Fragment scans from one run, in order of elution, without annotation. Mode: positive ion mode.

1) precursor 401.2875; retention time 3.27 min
mz,intensity
60.0166,2
60.0528,2
75.9581,2
355.9200,2
401.2874,100

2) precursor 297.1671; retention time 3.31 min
mz,intensity
78.0299,3
98.9654,3
124.0765,4
279.1575,16
297.1659,100

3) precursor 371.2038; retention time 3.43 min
mz,intensity
54.9336,2
63.0856,2
84.0808,3
109.1013,3
246.2498,3
271.8565,3
353.1925,3
371.2031,100

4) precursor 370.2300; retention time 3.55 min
mz,intensity
319.3937,3
351.2144,4
370.2271,100

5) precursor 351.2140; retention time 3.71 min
mz,intensity
59.9715,4
84.0809,6
248.0625,5
306.8928,6
333.1683,6
333.2033,10
351.2126,100

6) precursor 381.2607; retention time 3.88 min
mz,intensity
74.9689,6
94.9514,7
169.0996,8
302.3188,8
381.2634,100

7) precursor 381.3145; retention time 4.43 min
mz,intensity
81.0701,12
84.0810,6
93.0700,7
107.0864,5
109.1015,9
119.0856,6
121.1015,6
145.1015,10
159.1169,9
173.1328,8
201.1640,6
213.1628,5
215.1802,7
241.1964,7
244.2880,5
253.1958,6
255.2119,6
267.2097,6
276.9251,5
292.1746,6
381.3126,100

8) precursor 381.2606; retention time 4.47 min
mz,intensity
55.0544,68
61.0289,75
69.0775,100
78.0728,82
81.0700,98
147.1162,84

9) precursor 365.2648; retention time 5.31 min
mz,intensity
83.8798,3
191.8740,3
312.3022,3
365.2669,100

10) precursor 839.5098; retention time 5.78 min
mz,intensity
409.1826,17
411.1973,100
412.2001,12
425.1759,5
427.1954,12
429.2077,88
430.2108,12
445.2027,4
446.2036,10
447.2147,6

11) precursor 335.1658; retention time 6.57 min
mz,intensity
54.0284,6
72.9710,5
75.0712,6
77.8865,7
101.0058,6
184.0328,6
287.1861,7
324.9935,8
333.1501,12
335.1658,100

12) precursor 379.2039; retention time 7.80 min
mz,intensity
109.0393,5
114.1103,5
125.9928,4
190.2156,4
229.2436,5
243.0641,6
293.1187,26
295.1354,60
297.1512,10
311.1297,6
313.1466,10
315.1613,100
333.1723,58
334.6998,5

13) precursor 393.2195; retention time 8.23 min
mz,intensity
307.1355,22
309.1498,27
311.1650,23
325.1447,5
327.1616,15
329.1767,100
330.1803,13
347.1877,39

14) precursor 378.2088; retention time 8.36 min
mz,intensity
63.9596,4
258.2003,5
333.1513,7
335.1657,43
337.1824,100
338.1855,6
353.1781,6
355.1927,57

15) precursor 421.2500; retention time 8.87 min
mz,intensity
120.0679,5
203.2114,5
325.9857,5
335.1672,21
337.1796,8
339.1991,24
357.2087,100
375.2197,21

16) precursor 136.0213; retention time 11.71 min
mz,intensity
68.0499,2
74.8907,1
92.0058,2
94.0650,2
95.0603,3
109.0759,4
136.0214,100

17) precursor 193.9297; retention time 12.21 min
mz,intensity
58.0655,28
84.9595,10
107.0490,5
111.9680,11
129.9788,4
135.0438,100
170.9141,34
170.9729,5
188.9242,81
193.9295,45

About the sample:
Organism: Mus musculus
Instrument: Q Exactive
Extract: methanol-water (1:1)
Latitude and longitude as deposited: 42.06 N, 87.67 W
Treatment: MV
Material: stool
Time: necropsy
Sleep: ad libitum
Method: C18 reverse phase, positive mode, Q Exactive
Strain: C57BL/6N
Data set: ONR Primary - Stool
Repository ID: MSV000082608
